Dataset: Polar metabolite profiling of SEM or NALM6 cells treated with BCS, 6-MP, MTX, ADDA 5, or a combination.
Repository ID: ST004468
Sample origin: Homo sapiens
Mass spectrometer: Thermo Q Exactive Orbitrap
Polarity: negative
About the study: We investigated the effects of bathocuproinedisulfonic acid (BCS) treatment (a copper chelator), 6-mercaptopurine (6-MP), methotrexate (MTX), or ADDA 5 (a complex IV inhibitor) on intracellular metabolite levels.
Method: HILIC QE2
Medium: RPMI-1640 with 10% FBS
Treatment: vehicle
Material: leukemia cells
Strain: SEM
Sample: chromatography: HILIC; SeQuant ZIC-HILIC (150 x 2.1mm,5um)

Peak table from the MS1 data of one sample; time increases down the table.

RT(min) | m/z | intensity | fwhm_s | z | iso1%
13.57 | 205.000 | 2.0e5 | 15 | - | -
13.57 | 187.967 | 1.7e5 | 15 | - | -
13.59 | 229.959 | 1.8e5 | 26 | - | -
13.62 | 259.010 | 1.5e5 | 15 | - | -
13.67 | 337.042 | 1.1e6 | 28 | 1 | 11
13.68 | 215.998 | 1.7e5 | 18 | - | -
13.80 | 394.063 | 3.6e5 | 18 | 1 | 16
13.83 | 117.021 | 3.2e5 | 318 | - | -
13.93 | 319.031 | 3.6e5 | 18 | - | -
13.96 | 345.058 | 7.6e5 | 14 | 1 | 16
13.98 | 373.042 | 3.6e5 | 15 | 1 | 14
13.98 | 240.052 | 1.9e6 | 12 | 1 | 10
13.98 | 110.026 | 7.2e5 | 17 | - | -
13.98 | 216.052 | 4.3e5 | 14 | 1 | 12
13.98 | 418.030 | 4.0e5 | 12 | 1 | 11
13.98 | 663.117 | 2.4e5 | 9 | 1 | 33
13.98 | 172.063 | 2.0e5 | 14 | - | -
14.00 | 284.041 | 2.7e5 | 12 | - | -
14.01 | 342.045 | 1.1e6 | 15 | 1 | 12
14.01 | 159.529 | 2.7e5 | 12 | 2 | 13
14.01 | 364.027 | 2.5e5 | 14 | - | -
14.01 | 440.012 | 2.1e5 | 14 | - | -
14.01 | 313.004 | 1.6e5 | 121 | - | -
14.01 | 146.047 | 1.5e5 | 17 | - | -
14.01 | 196.063 | 1.4e5 | 12 | - | -
14.06 | 335.063 | 7.7e5 | 18 | 1 | 13
14.06 | 213.041 | 1.5e5 | 20 | - | -
14.06 | 435.079 | 1.4e5 | 37 | - | -
14.08 | 273.062 | 5.7e5 | 16 | - | -
14.08 | 275.041 | 2.7e5 | 20 | - | -
14.08 | 217.036 | 2.1e5 | 24 | - | -
14.11 | 165.021 | 2.1e5 | 451 | - | -
14.21 | 308.026 | 1.5e5 | 12 | - | -
14.31 | 237.026 | 1.4e5 | 15 | - | -
14.39 | 229.977 | 3.1e5 | 120 | - | -
14.49 | 336.058 | 1.9e5 | 14 | - | -
14.54 | 347.026 | 1.3e6 | 18 | 1 | 13
14.54 | 285.025 | 1.5e5 | 17 | 1 | 11
14.67 | 235.079 | 1.5e5 | 26 | - | -
14.70 | 195.087 | 3.6e5 | 27 | - | -
14.72 | 178.061 | 3.4e5 | 27 | - | -
14.72 | 369.199 | 1.4e5 | 16 | 1 | 17
14.75 | 131.084 | 1.3e6 | 24 | 1 | 5
14.75 | 183.114 | 1.1e6 | 24 | - | -
14.77 | 138.095 | 3.9e5 | 24 | - | -
14.92 | 519.050 | 2.2e5 | 17 | - | -
14.92 | 116.930 | 4.9e5 | 58 | - | -
14.98 | 185.988 | 2.8e5 | 124 | - | -
15.00 | 194.907 | 2.4e5 | 124 | - | -
15.02 | 254.982 | 3.3e5 | 14 | - | -
15.08 | 94.981 | 2.2e6 | 8 | - | -
15.23 | 170.011 | 6.0e5 | 167 | - | -
15.39 | 214.000 | 1.1e6 | 165 | - | -
15.46 | 147.031 | 5.5e5 | 40 | - | -
15.46 | 381.970 | 1.4e5 | 29 | - | -
15.49 | 141.021 | 2.1e5 | 19 | - | -
15.52 | 384.004 | 1.7e5 | 16 | 1 | 18
15.52 | 254.982 | 1.5e5 | 16 | - | -
15.59 | 94.981 | 2.2e6 | 6 | - | -
15.62 | 80.965 | 5.5e5 | 28 | - | -
15.64 | 390.032 | 1.9e5 | 17 | 1 | 17
15.82 | 80.965 | 5.7e5 | 9 | - | -
15.85 | 378.988 | 8.4e5 | 19 | - | -
15.85 | 322.981 | 2.4e5 | 20 | 1 | 16
15.85 | 212.974 | 1.4e5 | 22 | - | -
15.87 | 432.942 | 2.5e5 | 20 | 1 | 19
15.88 | 94.981 | 2.2e6 | 19 | - | -
15.88 | 121.031 | 3.0e5 | 76 | - | -
15.88 | 366.971 | 2.5e5 | 23 | - | -
15.88 | 168.985 | 2.1e5 | 22 | - | -
15.88 | 167.977 | 1.5e5 | 20 | 1 | 12
15.88 | 155.002 | 1.4e5 | 26 | - | -
15.90 | 135.031 | 6.9e5 | 54 | - | -
15.93 | 454.924 | 1.4e5 | 20 | - | -
15.95 | 80.965 | 5.9e5 | 34 | - | -
16.00 | 94.981 | 2.2e6 | 51 | - | -
16.00 | 147.031 | 5.0e5 | 102 | - | -
16.00 | 426.955 | 3.4e5 | 5 | 1 | 15
16.13 | 141.003 | 2.4e5 | 19 | - | -
16.19 | 335.008 | 2.5e5 | 23 | 1 | 12
16.24 | 444.948 | 1.5e5 | 25 | 1 | 19
16.50 | 105.020 | 4.0e5 | 6 | - | -
16.57 | 105.020 | 4.0e5 | 51 | - | -
16.63 | 363.978 | 8.3e5 | 20 | - | -
16.83 | 94.981 | 2.0e6 | 8 | - | -
16.91 | 80.965 | 5.2e5 | 11 | - | -
16.94 | 135.031 | 6.3e5 | 16 | - | -
16.94 | 111.010 | 3.9e5 | 48 | - | -
16.96 | 94.981 | 2.0e6 | 6 | - | -
17.07 | 121.031 | 2.8e5 | 23 | - | -
17.09 | 99.009 | 2.2e5 | 91 | - | -
17.12 | 135.031 | 6.2e5 | 22 | - | -
17.17 | 94.981 | 2.0e6 | 9 | - | -
17.17 | 80.965 | 5.3e5 | 6 | - | -
17.30 | 425.972 | 1.5e5 | 22 | 1 | 18
17.32 | 80.965 | 5.2e5 | 9 | - | -
17.43 | 118.944 | 3.0e5 | 261 | - | -
17.45 | 94.981 | 2.0e6 | 19 | - | -
17.45 | 135.031 | 6.3e5 | 9 | - | -
17.45 | 80.965 | 5.5e5 | 12 | - | -
